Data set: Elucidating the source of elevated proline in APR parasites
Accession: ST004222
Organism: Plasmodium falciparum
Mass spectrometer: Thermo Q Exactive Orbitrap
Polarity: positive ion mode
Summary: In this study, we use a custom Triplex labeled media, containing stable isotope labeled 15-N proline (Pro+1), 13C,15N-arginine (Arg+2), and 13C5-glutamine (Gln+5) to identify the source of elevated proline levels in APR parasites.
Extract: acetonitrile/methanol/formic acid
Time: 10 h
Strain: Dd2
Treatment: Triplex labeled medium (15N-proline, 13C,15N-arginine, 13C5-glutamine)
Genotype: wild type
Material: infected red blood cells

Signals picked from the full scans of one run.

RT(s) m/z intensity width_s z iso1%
548 515.226 2.0e5 3 1 31
549 71.062 4.6e5 2 - -
549 564.051 2.6e5 6 1 31
549 542.069 2.9e5 6 1 18
549 200.128 2.2e5 4 - -
549 686.099 7.5e5 7 1 26
549 73.789 3.5e5 6 - -
550 71.062 6.6e5 1 - -
550 524.059 2.6e5 5 - -
550 332.562 7.2e5 3 2 21
550 428.037 5.2e5 6 1 16
550 178.269 3.9e5 5 - -
550 175.982 3.8e5 5 - -
550 70.065 3.0e5 4 - -
550 232.083 1.8e5 3 - -
551 132.102 1.3e6 5 - -
551 159.096 7.1e5 5 - -
551 159.109 5.4e5 6 - -
551 294.199 5.2e5 5 - -
551 136.062 4.6e5 6 - -
551 320.214 4.3e5 4 1 19
551 158.093 4.0e5 5 - -
551 73.063 2.1e5 2 - -
551 308.214 1.8e5 3 - -
551 71.062 6.9e5 3 - -
551 178.271 4.3e5 5 - -
551 175.980 4.3e5 5 - -
551 353.232 5.5e5 3 1 14
551 221.084 3.0e5 5 - -
551 181.091 2.3e5 5 - -
552 77.038 4.2e5 2 - -
552 197.101 2.3e5 4 - -
552 179.123 7.6e5 5 - -
552 177.096 1.2e6 6 - -
552 112.051 2.1e5 5 - -
552 73.063 1.7e5 2 - -
552 324.060 4.9e5 5 - -
552 447.068 1.9e5 6 - -
552 170.097 1.9e5 70 - -
553 112.087 4.9e5 5 - -
553 70.065 2.3e5 2 - -
553 101.079 9.1e5 68 - -
553 177.133 3.7e5 3 - -
554 77.038 3.9e5 4 - -
554 124.087 5.2e5 25 - -
554 124.059 3.8e5 29 - -
554 83.060 3.1e5 23 - -
554 177.148 2.9e5 2 - -
555 159.970 2.2e5 2 - -
555 158.080 1.8e5 2 - -
555 167.013 9.5e5 4 - -
555 148.043 1.9e5 4 - -
555 117.087 4.1e5 1 - -
555 279.155 2.8e5 7 - -
556 200.041 3.0e5 7 - -
556 111.055 1.8e5 7 - -
556 82.052 1.8e5 3 - -
556 118.086 1.1e6 5 - -
556 157.074 5.5e5 5 - -
556 116.071 7.4e5 1 - -
556 195.158 1.9e5 272 - -
557 233.161 7.4e5 7 - -
557 177.057 4.4e5 1 - -
557 177.111 3.7e5 2 - -
557 156.057 2.9e5 4 - -
557 260.161 1.8e5 2 - -
557 258.132 1.7e5 5 - -
557 177.113 2.5e5 2 - -
557 490.252 1.9e5 7 - -
558 156.055 2.1e5 2 - -
558 117.074 1.2e6 2 1 7
558 236.150 5.7e5 4 1 13
558 70.065 2.2e5 1 - -
558 156.085 2.1e5 4 - -
558 156.070 1.9e5 2 - -
558 194.033 1.7e5 4 - -
559 71.062 6.5e5 4 - -
559 136.101 5.3e5 3 1 11
559 77.038 4.0e5 3 - -
559 134.101 3.1e5 4 1 8
559 115.087 6.4e5 4 - -
559 177.059 3.6e5 2 - -
559 179.062 4.6e5 5 - -
559 177.146 3.0e5 4 - -
560 245.157 3.9e5 4 - -
560 177.056 2.2e5 1 - -
560 336.048 4.2e5 15 - -
561 73.078 8.0e5 2 - -
562 88.076 3.1e5 67 - -
562 71.062 2.2e5 5 - -
562 90.104 1.4e6 2 - -
562 84.081 7.1e5 1 - -
562 103.123 2.7e5 4 - -
562 86.096 7.4e5 3 1 8
562 417.199 7.0e5 6 1 22
563 129.102 1.0e6 1 - -
563 77.038 3.8e5 4 - -
563 308.065 2.9e5 5 1 13
563 330.047 1.9e5 5 - -
563 112.051 4.6e5 5 - -
